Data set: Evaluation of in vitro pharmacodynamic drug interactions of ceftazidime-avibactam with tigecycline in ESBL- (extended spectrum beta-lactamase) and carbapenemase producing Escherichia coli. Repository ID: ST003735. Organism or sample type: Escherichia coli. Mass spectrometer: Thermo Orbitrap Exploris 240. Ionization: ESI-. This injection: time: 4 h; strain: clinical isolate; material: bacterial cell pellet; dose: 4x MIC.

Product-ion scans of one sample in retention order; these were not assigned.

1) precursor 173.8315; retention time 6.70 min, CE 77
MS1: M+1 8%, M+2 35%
# peak_mz,Rel. Int.
72.1200,571
173.8315,1000

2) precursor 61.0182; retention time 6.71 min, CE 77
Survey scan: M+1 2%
# peak_mz,Rel. Int.
61.0182,1000

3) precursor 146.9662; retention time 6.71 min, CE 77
# peak_mz,Rel. Int.
45.9936,41
61.9885,1000

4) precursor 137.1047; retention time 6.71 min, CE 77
# peak_mz,Rel. Int.
110.0241,17
137.1048,1000

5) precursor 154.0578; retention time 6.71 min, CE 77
# peak_mz,Rel. Int.
47.9995,1000

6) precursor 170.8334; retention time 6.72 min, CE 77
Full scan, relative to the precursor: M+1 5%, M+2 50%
# peak_mz,Rel. Int.
48.7973,21
73.0309,26
75.3805,23
160.9002,22
170.8336,1000

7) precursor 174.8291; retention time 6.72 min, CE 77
# peak_mz,Rel. Int.
49.9210,104
67.3774,98
174.8286,1000

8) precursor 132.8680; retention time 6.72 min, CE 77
# peak_mz,Rel. Int.
49.2379,24
51.0459,26
105.4364,25
132.8681,1000

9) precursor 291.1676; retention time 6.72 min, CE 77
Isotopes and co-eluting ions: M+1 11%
# peak_mz,Rel. Int.
86.2715,824
118.4926,841
136.1166,803
149.9868,1000
184.0652,776

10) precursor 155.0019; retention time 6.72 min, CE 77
# peak_mz,Rel. Int.
40.3325,773
47.3464,692
49.3024,850
63.8556,802
80.2108,849
87.8660,745
135.1049,1000
138.8581,893

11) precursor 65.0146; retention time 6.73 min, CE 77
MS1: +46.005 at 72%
# peak_mz,Rel. Int.
49.2646,55
65.0147,1000

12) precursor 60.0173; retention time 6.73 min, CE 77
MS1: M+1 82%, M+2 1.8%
# peak_mz,Rel. Int.
60.0173,1000

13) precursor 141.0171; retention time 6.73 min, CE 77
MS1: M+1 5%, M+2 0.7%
# peak_mz,Rel. Int.
59.0140,1000

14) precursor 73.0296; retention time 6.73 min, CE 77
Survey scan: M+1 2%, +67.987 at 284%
# peak_mz,Rel. Int.
73.0296,1000

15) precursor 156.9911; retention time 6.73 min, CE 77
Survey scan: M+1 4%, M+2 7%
# peak_mz,Rel. Int.
42.9031,66
59.0139,1000
61.0422,72

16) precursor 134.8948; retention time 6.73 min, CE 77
# peak_mz,Rel. Int.
99.9260,142
134.8950,1000

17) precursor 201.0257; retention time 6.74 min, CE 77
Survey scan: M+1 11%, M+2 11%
# peak_mz,Rel. Int.
59.0140,1000
157.0361,45
201.0265,56

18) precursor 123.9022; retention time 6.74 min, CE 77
# peak_mz,Rel. Int.
44.3566,78
45.7644,81
48.8690,78
71.5759,94
92.3668,74
123.9024,1000

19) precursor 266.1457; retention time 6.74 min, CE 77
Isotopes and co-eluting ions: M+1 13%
# peak_mz,Rel. Int.
138.6091,813
168.9696,1000
172.5172,851

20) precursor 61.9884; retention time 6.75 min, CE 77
# peak_mz,Rel. Int.
45.9935,64
61.9885,1000

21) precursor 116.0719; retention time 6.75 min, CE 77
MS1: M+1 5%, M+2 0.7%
# peak_mz,Rel. Int.
83.1159,7
116.0719,1000

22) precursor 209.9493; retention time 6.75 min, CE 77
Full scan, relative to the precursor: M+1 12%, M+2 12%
# peak_mz,Rel. Int.
61.9885,1000
209.9497,161

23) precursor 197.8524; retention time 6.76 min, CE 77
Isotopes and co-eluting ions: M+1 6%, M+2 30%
# peak_mz,Rel. Int.
44.5319,72
61.9885,1000
95.2724,56
116.0722,219

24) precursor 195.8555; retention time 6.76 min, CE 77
# peak_mz,Rel. Int.
59.2653,79
59.6639,79
61.9884,1000
67.4888,82
67.8983,70
150.7944,82
152.6059,93
163.0997,79

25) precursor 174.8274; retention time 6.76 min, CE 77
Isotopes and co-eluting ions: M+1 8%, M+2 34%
# peak_mz,Rel. Int.
50.6692,128
52.5326,133
63.2581,139
76.1247,173
77.4066,159
132.1494,119
174.8286,1000

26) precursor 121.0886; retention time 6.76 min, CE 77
# peak_mz,Rel. Int.
121.0297,13
121.0584,5
121.0887,1000
121.1119,7
121.1250,6

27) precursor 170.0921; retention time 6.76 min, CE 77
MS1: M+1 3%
# peak_mz,Rel. Int.
72.0092,459
134.8660,221
150.8728,197
153.0650,1000
170.0921,454

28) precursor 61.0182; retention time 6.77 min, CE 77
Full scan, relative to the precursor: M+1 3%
# peak_mz,Rel. Int.
61.0182,1000

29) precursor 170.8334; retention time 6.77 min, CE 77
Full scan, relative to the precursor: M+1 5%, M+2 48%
# peak_mz,Rel. Int.
61.1310,47
67.9547,49
106.3033,48
119.4053,43
135.3297,45
170.8337,1000

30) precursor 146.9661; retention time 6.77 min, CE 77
# peak_mz,Rel. Int.
45.9937,46
61.9885,1000
